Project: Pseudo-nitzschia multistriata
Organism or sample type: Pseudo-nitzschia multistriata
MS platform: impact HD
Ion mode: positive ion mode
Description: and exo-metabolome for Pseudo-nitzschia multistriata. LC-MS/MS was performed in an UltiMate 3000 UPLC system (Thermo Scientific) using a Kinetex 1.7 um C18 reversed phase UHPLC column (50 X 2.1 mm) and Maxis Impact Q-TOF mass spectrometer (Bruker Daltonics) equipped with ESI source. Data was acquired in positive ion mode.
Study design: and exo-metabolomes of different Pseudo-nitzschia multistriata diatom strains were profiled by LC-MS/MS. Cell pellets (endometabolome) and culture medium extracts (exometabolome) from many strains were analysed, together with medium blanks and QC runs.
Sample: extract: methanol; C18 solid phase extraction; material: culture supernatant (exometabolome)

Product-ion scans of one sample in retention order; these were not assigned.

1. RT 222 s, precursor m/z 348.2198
119.047:999 110.058:403 87.000:177 85.056:170 200.116:165 93.029:103 95.043:100 348.225:98 105.029:96 132.059:92 137.063:92 151.115:80 147.084:79 109.063:75 151.063:75 91.010:73 123.043:73 133.067:66 121.064:66 149.099:65 102.998:64 163.117:62 161.066:60 241.173:58 346.226:57 195.110:54 269.205:53 123.079:52

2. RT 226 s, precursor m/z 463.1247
299.046:999 225.020:788 223.040:553 300.047:306 226.021:157 284.993:143 301.044:142 281.033:112 224.041:109 167.025:92 227.016:89 283.014:79 355.058:75 207.007:56 297.066:52 285.993:36 149.012:34 282.035:32

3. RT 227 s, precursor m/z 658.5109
133.051:999 177.083:489 89.017:481 459.273:253 655.371:223 655.497:124 656.368:119 221.116:112 173.125:108 134.054:86 656.496:82 355.277:71 658.508:71 115.072:63 467.354:60 283.159:59 327.187:49 641.492:48 131.037:48 178.088:44 117.052:43 419.272:42 183.183:40 418.277:39 229.194:39 101.019:39 460.272:38 420.286:36

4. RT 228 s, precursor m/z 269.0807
241.047:999 269.081:662 213.012:518 240.039:169 225.014:168 242.050:141 226.021:117 212.005:78 214.016:70 239.031:65 253.048:65 254.054:57 197.016:52 184.006:45 243.045:39

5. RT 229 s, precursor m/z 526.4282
133.050:999 89.016:796 177.083:481 523.285:358 327.187:299 524.340:195 524.295:142 85.056:110 239.127:102 134.054:102 123.043:94 283.156:91 524.837:83 178.086:80 183.182:66 195.100:65 256.243:63 86.998:58 109.061:57 135.076:54 443.325:50 311.240:46 221.128:44 197.056:42 159.087:42 151.065:41 493.270:41 494.281:40

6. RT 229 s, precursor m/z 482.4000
133.050:999 89.016:813 283.160:371 177.083:343 119.047:188 145.070:150 117.033:136 109.062:111 479.257:111 256.243:111 239.128:94 123.043:84 134.053:84 85.058:82 480.259:75 135.084:75 111.042:74 112.036:72 195.098:66 465.371:64 284.166:59 450.246:59 121.064:56 137.061:55 107.047:50 197.129:50 143.073:49 399.300:48

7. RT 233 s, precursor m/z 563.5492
282.263:999 283.265:275 247.222:261 265.234:250 135.082:147 561.388:138 149.100:118 111.077:99 97.059:97 121.064:94 111.041:93 95.043:87 560.384:84 109.062:82 128.071:80 114.053:75 100.035:71 83.040:69 139.077:68 153.095:66 123.081:60 245.132:57 142.087:52 163.116:51 266.237:50 184.142:49 133.055:48 537.303:45

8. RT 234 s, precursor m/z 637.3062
634.459:999 581.241:991 341.198:989 337.010:422 393.077:420 525.177:339 582.245:337 635.463:307 637.305:231 359.209:221 473.177:160 342.201:157 526.180:139 633.451:101 621.314:95 147.084:87 278.173:74 309.116:71 394.083:69 365.181:57 113.021:56 239.025:55 583.247:53 469.113:52 622.312:49 323.134:42 215.105:40 295.094:33

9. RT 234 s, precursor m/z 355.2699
355.270:999 341.198:518 299.186:274 353.254:270 201.064:226 109.062:181 298.177:172 326.171:148 311.150:145 257.133:136 81.024:118 147.083:112 107.045:103 95.043:98 133.066:92 83.040:90 123.081:85 103.035:79 149.101:65 255.157:62 93.027:61 135.080:58 161.100:56 163.117:54 111.042:52 283.155:51 97.059:49 327.185:49

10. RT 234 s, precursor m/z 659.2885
659.287:999 657.376:381 186.085:291 657.445:180 656.368:172 144.015:138 495.262:100 656.428:95 187.085:83 341.205:74 656.514:66 207.098:62 134.053:61 179.040:58 225.086:58 237.087:58 169.057:55 119.050:54 655.367:53 319.220:51 115.037:50 107.047:49 123.005:49 435.269:48 272.207:46 118.055:45 177.084:45 195.114:45

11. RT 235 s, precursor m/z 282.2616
83.041:999 282.260:922 135.082:738 97.059:732 121.064:720 93.027:689 100.035:622 95.043:578 97.023:578 114.053:559 81.024:548 69.021:535 109.061:458 149.099:450 111.041:449 107.045:440 240.248:395 125.059:387 79.008:318 128.072:313 86.016:264 139.078:246 111.077:212 163.117:210 247.219:184 137.099:177 86.052:165 123.043:159

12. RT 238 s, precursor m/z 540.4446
355.058:999 284.992:902 299.046:729 223.041:666 356.059:634 225.020:548 357.056:447 285.993:340 300.047:323 286.990:249 301.044:241 224.041:224 226.021:189 371.089:184 303.005:177 72.999:127 266.981:121 373.080:119 358.057:114 227.017:112 167.025:108 372.092:105 91.014:88 304.005:82 359.017:77 374.075:65 281.032:64 538.405:63

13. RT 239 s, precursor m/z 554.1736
299.046:999 355.058:982 223.041:960 225.020:709 284.992:695 356.058:381 300.046:268 357.056:175 224.040:170 303.004:168 285.993:141 301.044:131 226.020:131 371.092:130 359.018:101 73.000:98 373.074:93 266.981:86 167.026:84 91.014:75 227.016:72 281.032:67 286.990:63 297.067:62 372.087:42 207.007:40 374.072:34 358.054:31

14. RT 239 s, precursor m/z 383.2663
383.266:999 98.942:186 343.120:108 95.044:73 109.061:47 123.082:46 123.045:43 135.081:42 344.132:37 270.262:36 153.059:31 181.052:29 243.149:27 109.025:26 271.188:26 141.059:25 200.212:25 323.296:25 121.065:24 381.284:24 324.319:24 92.995:23 216.080:23 361.128:23 159.047:22 175.082:22 97.023:22 381.209:21

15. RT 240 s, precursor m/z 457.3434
277.125:999 457.343:947 455.327:581 411.284:318 278.130:142 233.131:107 142.089:77 412.285:71 160.103:70 136.020:54 109.061:49 340.218:44 163.081:40 102.999:38 455.270:37 399.248:37 123.043:34 195.112:33 207.117:33 181.094:32

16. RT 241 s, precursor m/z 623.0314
623.031:999 540.003:904 477.984:335 558.014:327 455.980:194 393.961:180 475.989:179 413.969:115 415.964:112 331.938:89 541.005:86 351.947:63 289.927:51 457.975:49 333.934:41 283.246:40 353.945:39 291.922:35

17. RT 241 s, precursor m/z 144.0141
112.990:999 111.982:379 126.002:223 144.015:154 121.928:76 114.986:46 70.946:30

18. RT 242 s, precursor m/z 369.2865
243.153:999 311.221:667 244.159:254 299.149:252 284.991:235 243.080:230 209.052:171 369.284:159 137.099:147 299.049:141 187.086:133 121.063:117 109.026:87 95.043:85 123.006:82 135.045:79 121.026:72 296.196:70 303.005:67 137.063:67 157.068:66 109.059:60 153.058:59 197.072:57 119.049:57 72.999:55 133.065:55 266.981:54

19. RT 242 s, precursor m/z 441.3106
441.312:999 126.001:65 245.157:60 380.252:26 167.113:26 384.244:26 339.216:23 151.115:18 195.112:16 246.161:15 109.061:14 123.005:12 139.040:12 95.043:11 311.151:11 244.149:11 367.214:11 329.162:11 340.185:11 368.216:11 144.014:10 151.079:10 397.298:10 125.059:10 381.295:9 121.065:9 123.042:9 127.004:9

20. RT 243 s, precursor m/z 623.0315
623.033:999 540.003:947 477.985:357 558.014:317 475.988:196 393.962:168 455.981:162 541.004:128 413.968:121 415.965:99 331.940:91 351.949:63 353.943:54 478.982:48 457.977:48 289.925:45 291.921:40

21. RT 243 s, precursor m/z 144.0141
112.990:999 111.982:297 144.015:253 126.000:247 121.928:139 113.995:54 80.004:45 84.966:35 70.946:30

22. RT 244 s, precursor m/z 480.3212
449.247:999 123.043:412 119.049:355 144.014:351 478.310:335 95.044:311 267.103:271 135.041:251 179.043:220 477.300:216 137.023:205 477.337:205 123.079:201 181.053:200 109.060:192 135.083:192 139.040:189 477.258:184 377.192:181 156.047:179 271.183:178 124.048:176 226.138:173 355.267:173 123.004:167 421.209:154 182.087:152 205.166:144

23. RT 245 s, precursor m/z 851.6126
851.612:999 849.596:117 173.122:12 397.282:9 849.495:9 524.324:8 523.322:8 144.016:8 115.071:6 186.083:6 553.282:5

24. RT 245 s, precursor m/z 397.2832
397.283:999 243.156:66 357.130:55 223.070:52 259.153:44 379.299:42 151.078:40 114.052:38 358.133:38 86.999:37 123.082:37 257.132:36 149.102:36 119.047:34 209.055:34 345.225:34 95.042:33 109.060:33 159.085:32 279.100:32 123.043:31 137.060:31 121.028:30 375.142:29 135.046:28 395.193:27 111.038:27 117.014:26

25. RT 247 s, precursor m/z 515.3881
515.388:999 513.374:258 133.050:139 144.013:113 177.083:95 237.090:81 137.026:70 121.026:69 121.066:68 245.131:64 333.172:63 89.016:63 129.058:58 266.151:56 123.043:49 139.041:47 513.305:47 109.063:42 153.061:42 181.053:42 189.078:41 198.122:41 289.163:41 135.082:40 495.377:39 133.030:39 125.062:39 231.083:39

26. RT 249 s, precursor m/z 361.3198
359.228:999 148.990:118 284.276:95 305.142:60 109.063:46 169.057:46 133.067:45 121.066:44 149.996:32 101.017:31 123.078:31

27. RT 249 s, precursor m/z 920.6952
133.050:999 89.016:811 177.083:763 920.696:453 225.234:259 117.052:248 313.296:181 134.055:168 309.174:162 357.322:143 178.086:137 221.114:132 269.269:117 461.316:117 87.000:116 125.097:89 469.294:89 903.663:88 85.057:86 837.608:82 463.316:79 161.087:73 283.162:73 462.324:69 127.113:67 131.036:67 181.081:66 904.686:62

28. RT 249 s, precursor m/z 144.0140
112.990:999 111.982:417 144.015:251 126.000:221 121.929:175 113.995:84 80.004:46 131.926:36

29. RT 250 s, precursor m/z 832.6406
133.051:999 89.016:539 832.642:496 177.084:448 221.115:165 313.295:139 117.053:116 85.056:106 815.623:104 87.000:100 461.312:89 141.128:85 161.085:83 357.323:79 134.055:78 99.075:76 127.110:73 225.236:73 175.069:67 131.035:64 309.172:59 113.094:57 397.233:57 107.031:51 269.268:48 398.186:43 111.077:42 830.537:42

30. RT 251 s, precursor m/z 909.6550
909.655:999 907.640:486
